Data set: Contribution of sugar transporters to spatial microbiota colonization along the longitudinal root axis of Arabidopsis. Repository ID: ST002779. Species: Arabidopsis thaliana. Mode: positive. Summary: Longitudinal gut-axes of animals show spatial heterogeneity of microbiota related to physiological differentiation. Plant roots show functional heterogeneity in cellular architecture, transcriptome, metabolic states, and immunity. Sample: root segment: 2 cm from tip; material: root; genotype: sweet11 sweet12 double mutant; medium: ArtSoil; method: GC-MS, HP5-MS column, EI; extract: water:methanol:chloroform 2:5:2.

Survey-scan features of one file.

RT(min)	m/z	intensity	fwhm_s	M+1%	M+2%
18.24	519.0	1.6e3	2	-	-
18.24	593.0	1.5e3	1	-	-
18.24	442.9	1.4e3	2	-	-
18.24	299.0	1.4e3	3	-	-
18.24	178.9	1.4e3	2	-	-
18.25	595.0	2.0e3	2	60	-
18.25	263.0	1.9e3	2	-	-
18.25	331.1	3.2e3	2	36	17
18.25	307.1	1.4e3	2	-	-
18.25	319.1	1.4e3	2	29	-
18.25	217.1	4.5e3	2	-	-
18.25	204.0	1.8e3	3	-	-
18.37	117.0	3.8e3	2	-	-
18.37	369.3	3.5e3	2	33	17
18.37	145.0	1.9e3	2	-	-
18.37	132.0	2.3e3	2	-	-
18.37	129.0	2.0e3	2	-	-
18.56	318.1	4.6e3	2	33	19
18.56	299.0	3.6e3	2	29	20
18.56	315.1	3.3e3	2	-	-
18.56	387.1	1.8e3	2	36	-
18.60	91.0	1.7e3	3	-	-
18.63	341.0	2.2e3	2	-	-
18.63	295.1	7.7e3	2	-	-
18.63	296.0	3.1e3	2	-	-
18.63	355.0	2.5e3	3	-	-
18.63	297.0	1.8e3	1	27	-
18.64	369.1	4.6e3	1	34	29
18.72	129.0	1.9e3	3	-	-
18.74	97.0	1.4e3	6	-	-
18.77	205.0	2.9e3	2	25	-
18.78	430.1	4.0e3	2	41	28
18.78	360.1	3.0e3	2	-	-
18.78	361.1	1.5e3	1	-	-
18.78	245.1	1.5e3	2	-	-
18.78	103.0	2.6e3	2	-	-
18.78	520.2	2.3e3	2	36	-
18.89	165.0	1.5e3	2	-	-
18.93	131.0	6.0e3	2	-	-
18.95	221.0	4.2e3	2	25	-
19.01	204.1	5.1e3	2	-	-
19.03	273.1	1.8e3	2	-	-
19.04	217.1	3.4e3	2	-	-
19.04	363.1	1.5e3	2	-	-
19.06	116.0	2.6e3	2	-	-
19.06	117.0	5.3e3	2	-	-
19.07	161.0	1.9e3	2	-	-
19.10	167.0	3.0e3	2	-	-
19.10	361.1	1.8e3	2	37	17
19.13	129.0	1.8e3	4	-	-
19.13	397.0	1.4e3	2	-	-
19.13	427.0	1.4e3	2	-	-
19.13	399.0	1.3e4	2	37	-
19.13	191.0	1.3e4	2	-	-
19.13	339.0	1.1e4	2	38	-
19.13	133.0	1.1e4	2	18	-
19.13	461.0	1.1e4	2	37	-
19.13	145.0	9.7e3	2	-	-
19.13	131.0	9.4e3	2	-	-
19.13	280.1	6.1e3	2	-	-
19.13	117.0	5.4e3	2	-	-
19.13	193.0	5.4e3	2	-	-
19.13	413.1	5.3e3	2	-	-
19.13	206.1	5.2e3	1	-	-
19.13	248.9	4.6e3	2	-	-
19.13	251.0	4.2e3	2	30	-
19.13	219.1	3.3e3	2	-	-
19.13	463.0	3.3e3	2	34	16
19.13	192.0	3.1e3	2	-	-
19.13	87.0	3.1e3	2	-	-
19.13	477.0	3.0e3	2	43	25
19.13	235.0	2.9e3	1	27	-
19.13	285.0	2.9e3	2	28	-
19.13	176.9	2.7e3	2	-	-
19.13	563.1	2.7e3	2	54	-
19.13	163.0	2.5e3	2	-	-
19.13	414.0	2.5e3	2	-	-
19.13	383.0	2.3e3	2	40	-
19.13	132.0	2.1e3	2	-	-
19.13	549.0	1.9e3	2	-	-
19.13	263.0	1.9e3	2	-	-
19.13	161.0	1.9e3	2	-	-
19.13	474.0	1.8e3	2	-	-
19.13	443.1	1.8e3	2	44	-
19.13	225.0	1.7e3	2	-	-
19.13	299.0	1.6e3	2	-	-
19.13	310.9	1.6e3	2	-	-
19.13	457.0	1.5e3	2	28	-
19.13	203.0	1.5e3	2	-	-
19.13	445.0	1.4e3	1	35	-
19.13	577.2	9.7e3	2	56	-
19.13	475.0	9.0e3	2	44	-
19.13	489.1	8.5e3	2	50	-
19.13	459.0	6.8e3	1	42	-
19.13	266.0	5.5e3	2	-	-
19.13	535.0	5.4e3	2	55	-
19.13	385.0	4.9e3	1	37	-
19.13	353.1	4.4e3	1	-	-
19.13	579.2	4.2e3	2	44	21
19.13	323.0	3.4e3	2	-	-
